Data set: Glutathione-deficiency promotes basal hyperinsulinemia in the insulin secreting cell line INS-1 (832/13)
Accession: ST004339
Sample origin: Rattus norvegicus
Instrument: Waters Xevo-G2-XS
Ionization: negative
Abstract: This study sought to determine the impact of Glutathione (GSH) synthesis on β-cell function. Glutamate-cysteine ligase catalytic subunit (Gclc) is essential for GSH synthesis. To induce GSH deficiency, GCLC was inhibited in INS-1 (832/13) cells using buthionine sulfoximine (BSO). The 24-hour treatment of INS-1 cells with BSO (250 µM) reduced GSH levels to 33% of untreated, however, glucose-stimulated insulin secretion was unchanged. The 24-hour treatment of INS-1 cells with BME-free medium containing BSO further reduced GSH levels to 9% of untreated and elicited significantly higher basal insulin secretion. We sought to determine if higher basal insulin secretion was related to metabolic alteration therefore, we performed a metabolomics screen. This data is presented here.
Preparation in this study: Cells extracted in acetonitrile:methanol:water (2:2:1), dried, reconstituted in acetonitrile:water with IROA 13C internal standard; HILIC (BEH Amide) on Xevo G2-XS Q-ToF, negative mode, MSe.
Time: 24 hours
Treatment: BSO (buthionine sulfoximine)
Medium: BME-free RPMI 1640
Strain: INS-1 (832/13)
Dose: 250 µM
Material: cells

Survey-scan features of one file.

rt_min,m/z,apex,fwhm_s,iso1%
0.35,398.933,1.8e5,2,5
0.35,248.973,1.0e5,3,-
0.36,239.065,1.3e5,2,7
0.38,346.974,2.0e6,1,5
0.38,368.976,1.8e6,1,4
0.38,280.983,3.9e5,1,-
0.39,421.226,2.7e6,2,20
0.39,421.432,1.6e5,2,23
0.39,187.006,2.0e6,2,7
0.39,293.179,1.0e6,2,12
0.39,337.204,2.2e5,2,12
0.39,321.208,1.5e5,1,14
0.39,307.194,1.0e5,1,13
0.40,279.163,3.6e5,2,11
0.40,267.144,1.1e5,3,-
0.41,465.304,3.4e6,2,44
0.41,309.172,6.3e5,2,11
0.41,266.151,3.7e5,2,-
0.41,465.521,2.8e5,2,20
0.41,267.147,1.1e5,2,-
0.41,381.234,2.1e5,1,15
0.41,463.287,1.4e5,2,23
0.41,265.313,1.0e5,2,30
0.41,367.222,8.8e4,2,-
0.41,474.791,8.8e4,1,-
0.42,474.286,2.3e6,2,11
0.42,353.200,5.7e5,2,12
0.42,473.499,4.9e5,2,23
0.42,474.688,1.1e5,2,-
0.42,457.248,8.8e4,2,27
0.42,473.283,3.8e6,2,-
0.42,425.258,1.7e5,2,17
0.43,397.226,6.0e5,1,13
0.43,250.144,4.0e5,2,11
0.44,469.282,1.0e5,1,19
0.44,340.539,9.3e4,2,-
0.44,339.202,4.9e6,3,-
0.44,340.203,2.1e6,2,-
0.44,341.197,5.4e5,2,7
0.44,441.252,3.0e5,1,15
0.44,226.018,1.7e5,2,8
0.45,327.184,2.1e6,2,6
0.45,325.364,2.1e6,2,28
0.45,325.601,4.5e5,2,-
0.45,673.356,1.8e5,2,34
0.45,417.210,1.6e5,2,20
0.45,327.513,1.3e5,2,-
0.45,325.190,7.0e6,2,-
0.45,326.188,4.0e6,2,-
0.45,311.344,1.5e6,2,-
0.45,313.167,1.5e6,2,6
0.45,312.342,6.7e5,2,26
0.45,183.010,5.3e5,2,8
0.45,311.575,3.9e5,2,-
0.45,659.342,2.1e5,2,32
0.45,326.518,1.9e5,2,-
0.46,311.173,6.5e6,2,-
0.46,312.173,3.6e6,2,-
0.46,298.155,2.0e6,2,-
0.46,485.278,1.6e5,2,19
0.46,645.326,1.6e5,2,36
0.46,197.027,9.2e4,2,9
0.46,297.325,7.5e5,2,-
0.46,299.152,6.4e5,2,7
0.46,298.469,9.1e4,2,-
0.47,1175.779,2.5e5,2,67
0.47,323.167,2.2e5,3,-
0.47,217.016,1.2e5,2,8
0.47,283.135,9.2e4,2,14
0.48,915.602,4.7e5,2,47
0.48,529.302,9.0e4,2,22
0.48,203.001,4.2e5,2,6
0.48,251.094,2.1e5,2,10
0.48,309.153,1.5e5,3,-
0.49,485.067,3.3e5,2,20
0.49,273.124,2.5e5,2,22
0.49,295.136,1.4e5,2,15
0.49,255.232,2.5e5,4,-
0.49,403.066,1.9e5,2,-
0.50,333.227,2.3e5,1,20
0.50,655.423,1.1e6,2,31
0.50,307.156,5.4e5,1,12
0.50,375.049,1.0e5,1,15
0.51,329.048,4.4e6,2,-
0.51,388.153,1.4e6,2,20
0.51,330.047,1.0e6,1,-
0.51,343.171,6.1e5,1,20
0.51,331.043,4.0e5,1,6
0.51,309.039,2.1e5,1,13
0.51,653.406,1.6e5,1,33
0.51,329.379,9.6e4,1,-
0.51,365.022,8.7e4,1,14
0.52,82.953,2.1e5,3,-
0.52,390.237,1.9e5,2,17
0.52,221.153,1.5e5,2,-
0.52,374.245,4.8e6,2,32
0.52,420.249,1.6e5,2,-
0.52,158.060,1.6e5,2,9
0.52,223.026,1.4e5,2,-
0.54,284.267,2.9e6,2,-
0.54,281.247,3.6e5,2,15
0.54,417.264,2.1e5,3,21
0.54,275.168,1.4e5,3,13
0.55,256.237,2.4e6,2,7
0.55,255.392,7.3e5,2,-
0.55,341.179,1.9e5,3,16
0.55,301.217,1.7e5,1,-
0.55,297.243,8.6e5,2,13
0.55,227.201,2.3e5,2,12
0.56,195.137,5.8e5,2,10
0.56,239.128,5.0e5,1,11
0.56,389.235,2.9e5,2,-
0.56,132.995,1.4e5,2,-
0.56,327.165,1.5e5,2,14
0.57,199.006,2.5e5,2,8
0.57,659.539,9.1e4,1,45
0.58,299.259,8.0e5,1,14
0.58,301.217,1.6e5,2,17
0.58,207.011,6.1e5,2,9
0.58,121.028,2.3e5,1,6
0.59,474.358,9.9e4,1,23
0.60,446.329,2.8e5,2,20
0.60,171.137,2.6e5,2,8
0.60,444.314,1.8e5,2,21
0.60,185.026,9.0e4,2,8
0.61,365.341,1.7e5,1,21
0.61,418.298,1.3e5,2,20
0.61,355.265,2.7e5,1,19
0.61,357.279,9.9e4,1,21
0.62,309.280,2.7e5,2,15
0.62,331.263,2.5e5,1,-
0.62,311.296,2.4e5,2,14
0.62,357.149,1.8e5,2,20
0.62,307.263,1.2e5,2,13
0.62,303.232,2.8e6,2,19
0.62,305.246,5.4e5,2,13
0.62,329.246,4.7e5,1,15
0.62,395.244,2.5e5,1,18
0.62,390.266,2.5e5,3,17
0.63,283.270,7.8e6,2,-
0.63,281.250,5.2e6,2,28
0.63,284.267,3.7e6,2,9
0.63,327.232,1.7e6,2,16
0.63,283.432,1.2e6,2,-
0.63,283.652,3.1e5,2,-
0.63,587.499,1.8e5,2,32
0.63,284.577,1.8e5,2,21
0.63,589.515,2.8e5,2,31
0.63,388.250,1.4e5,3,19
0.64,585.486,1.3e5,2,33
0.64,280.235,7.4e5,3,-
0.64,269.246,3.6e5,2,16
0.64,279.403,2.1e5,2,23
0.64,137.023,2.0e5,2,6
0.64,267.231,1.2e5,3,14
0.65,561.485,2.6e5,2,28
0.65,557.455,9.2e4,2,31
0.66,277.216,7.7e5,2,13
0.66,362.237,2.7e5,2,16
0.66,256.237,4.4e6,2,11
0.66,255.392,2.4e6,2,-
0.66,253.217,1.8e6,2,13
0.66,256.391,8.3e5,2,-
0.66,533.456,7.2e5,2,26
0.66,255.601,5.5e5,2,-
0.66,257.382,1.4e5,2,-
0.66,323.219,1.2e5,2,14
0.67,249.032,1.1e5,2,10
0.67,241.216,5.8e5,1,12
0.67,251.201,1.1e5,2,17
0.68,865.505,4.6e6,2,52
0.68,867.518,2.2e6,2,36
0.68,865.803,1.4e5,1,-
0.68,841.798,9.0e4,1,-
0.68,843.518,3.8e6,2,33
0.68,841.505,3.7e6,2,48
0.68,227.201,3.5e6,2,11
0.68,845.532,1.5e6,2,33
0.68,819.806,1.0e6,2,15
0.68,815.489,5.3e5,2,40
0.68,820.180,1.8e5,2,80
0.68,817.791,1.8e5,2,-
0.68,225.184,1.5e5,2,14
0.68,247.039,1.2e5,1,-
0.68,809.532,1.1e5,2,31
0.68,839.487,1.1e5,2,39
0.69,819.523,1.2e7,2,68
0.69,795.522,8.3e6,2,48
0.69,793.502,6.8e6,2,44
0.69,817.503,5.6e6,2,45
0.69,797.533,5.3e6,2,31
0.69,791.485,4.7e6,2,41
0.69,767.487,2.3e6,2,35
0.69,805.507,5.6e5,2,34
0.69,765.470,3.7e5,2,37
0.69,795.805,3.4e5,2,13
0.69,783.515,3.0e5,2,31
0.69,789.472,2.9e5,2,40
0.69,781.503,2.6e5,2,32
0.69,807.516,2.3e5,2,27
